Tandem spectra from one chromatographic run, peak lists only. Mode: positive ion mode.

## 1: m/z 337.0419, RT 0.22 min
strong (>30%): 218.9833 234.9590 190.9887 220.9845
medium (5-30%): 162.9937 200.9741 237.0306 204.9896 234.9978 253.0086

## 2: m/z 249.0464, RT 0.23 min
strong (>30%): 119.0180 147.0137 101.0072 131.0182 137.0285 161.0303 173.0302
medium (5-30%): 129.0040 149.0281 171.0154

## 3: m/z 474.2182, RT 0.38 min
strong (>30%): 132.1013 133.0603 86.0945
medium (5-30%): 134.0443 127.0375 201.0518 87.0536 192.0478 116.0332 200.0462

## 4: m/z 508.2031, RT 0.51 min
strong (>30%): 166.0863 120.0801
medium (5-30%): 167.0887 121.0837 149.0583
weak (<5%): 131.0480

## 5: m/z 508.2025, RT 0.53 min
strong (>30%): 166.0862 120.0799
medium (5-30%): 167.0907 121.0833
weak (<5%): 149.0614 131.0478 345.1266

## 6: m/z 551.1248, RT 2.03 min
strong (>30%): 163.0392
medium (5-30%): 429.0718 164.0425 411.0600 273.0295 135.0435 447.0785 393.0501
weak (<5%): 145.0287 405.0717

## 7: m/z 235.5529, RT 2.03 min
strong (>30%): 163.0390 135.0444
medium (5-30%): 145.0285 231.0172 161.0092 117.0325 164.9843 89.0375 143.0023 152.9843

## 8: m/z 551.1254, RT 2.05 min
strong (>30%): 163.0389
medium (5-30%): 429.0713 411.0618 164.0420 145.0281 135.0435
weak (<5%): 273.0279 249.0279 430.0776 405.0672

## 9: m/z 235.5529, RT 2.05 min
strong (>30%): 163.0390 135.0436
medium (5-30%): 145.0285 117.0330 231.0184 143.0008 170.9971 89.0370 203.0204 161.0099

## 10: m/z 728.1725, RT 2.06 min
strong (>30%): 377.0850 163.0390
medium (5-30%): 378.0879 374.0764 164.0426 585.1140 355.1032
weak (<5%): 429.0706 375.1265 411.0604

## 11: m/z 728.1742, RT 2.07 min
strong (>30%): 377.0853 163.0390
medium (5-30%): 378.0875 374.0778 164.0422 585.1146 429.0742 355.1055
weak (<5%): 375.1256 411.0575

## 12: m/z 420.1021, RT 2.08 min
strong (>30%): 163.0393
medium (5-30%): 273.0290 135.0440 164.0423 411.0623 145.0279
weak (<5%): 231.0158 255.0164 267.0403 189.0077

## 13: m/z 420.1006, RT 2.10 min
strong (>30%): 163.0386
medium (5-30%): 273.0283 164.0425 145.0281 135.0449 411.0617 267.0398
weak (<5%): 255.0195 249.0281 231.0205

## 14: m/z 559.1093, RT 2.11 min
strong (>30%): 163.0394 377.0850
medium (5-30%): 409.0175 378.0886 164.0425 203.0522 359.0741 135.0426 378.9920
weak (<5%): 379.0939

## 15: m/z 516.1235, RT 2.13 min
strong (>30%): 163.0387
medium (5-30%): 273.0295 429.0707 411.0602 393.0511 145.0271 249.0293 341.0542 164.0411
weak (<5%): 127.0398

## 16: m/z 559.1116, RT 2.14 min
strong (>30%): 163.0387 377.0844
medium (5-30%): 409.0237 164.0427 378.0868 135.0442 203.0531 378.9880
weak (<5%): 391.0162 252.9785

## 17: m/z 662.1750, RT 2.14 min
strong (>30%): 377.0853 307.0795 145.0604
medium (5-30%): 185.0419 308.0844 378.0891 163.0395 622.0342 264.0336 660.1719

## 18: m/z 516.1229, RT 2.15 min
strong (>30%): 163.0391
medium (5-30%): 429.0717 273.0317 411.0576 145.0306 405.0718 164.0412 393.0542 135.0414 249.0284

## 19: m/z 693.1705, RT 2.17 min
strong (>30%): 163.0390
medium (5-30%): 374.0780 585.1158 164.0427 429.0711 411.0586
weak (<5%): 586.1176 567.0969 405.0650

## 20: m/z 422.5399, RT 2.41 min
strong (>30%): 149.0122 131.0017 167.0234
medium (5-30%): 151.0395 289.9468

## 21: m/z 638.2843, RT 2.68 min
strong (>30%): 209.1539 191.1435
medium (5-30%): 330.1754 210.1573 147.0434 122.0262 492.2283 192.1452 241.1256 85.0271

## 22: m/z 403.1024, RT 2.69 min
strong (>30%): 147.0444
medium (5-30%): 257.0363 119.0482 377.0549 148.0471 151.0383 395.0705 139.0397
weak (<5%): 189.0127 161.0104

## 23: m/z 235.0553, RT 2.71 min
strong (>30%): 147.0440 119.0482 131.0014 149.0125
medium (5-30%): 91.0528 167.0235 143.0012 124.9894 161.0135 148.0481

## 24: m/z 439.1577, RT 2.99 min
strong (>30%): 439.1581
medium (5-30%): 437.2374

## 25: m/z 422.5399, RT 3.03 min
strong (>30%): 149.0112 284.6859 202.1107 130.9990 123.1151 285.1810 167.0226
medium (5-30%): 184.1311

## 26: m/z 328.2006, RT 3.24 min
strong (>30%): 202.1073 145.0491 143.0935 123.1164
medium (5-30%): 216.1241 99.0431 245.1501 203.1119 84.0781 159.0635

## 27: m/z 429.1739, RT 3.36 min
strong (>30%): 429.1753 267.1197
medium (5-30%): 203.0529 268.1187
weak (<5%): 239.0419 205.1246

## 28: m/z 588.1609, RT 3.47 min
strong (>30%): 304.0713 317.0846 349.0598 219.0188 331.0479 275.0915
medium (5-30%): 107.0490 238.0514 351.0611 177.0075

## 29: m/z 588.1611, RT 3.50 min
strong (>30%): 317.0882 238.0481
medium (5-30%): 297.0739 275.0947 158.9955 349.0569 304.0713 219.0182 107.0480 73.0284

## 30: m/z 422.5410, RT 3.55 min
strong (>30%): 149.0132 131.0009 167.0238 202.1078 145.0501
medium (5-30%): 159.0660 143.0907 116.9871 322.1739 216.1220

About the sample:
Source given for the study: food metagenome
Acquired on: maXis
Study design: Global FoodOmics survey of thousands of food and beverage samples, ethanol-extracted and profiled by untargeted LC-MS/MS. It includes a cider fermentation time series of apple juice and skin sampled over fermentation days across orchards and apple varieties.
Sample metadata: extract: methanol; time: day 1 of fermentation; strain: apple variety Newtown Pippen; method: C18 reverse phase, positive ESI, maXis Impact HD; latitude and longitude as deposited: 33.03 N, 116.58 W; material: particulate matter from fermenting juice
Study: GFOP - Food - Plate1-26;28
Tags: Food, Global FoodOmics, GFOP, Beverage
MassIVE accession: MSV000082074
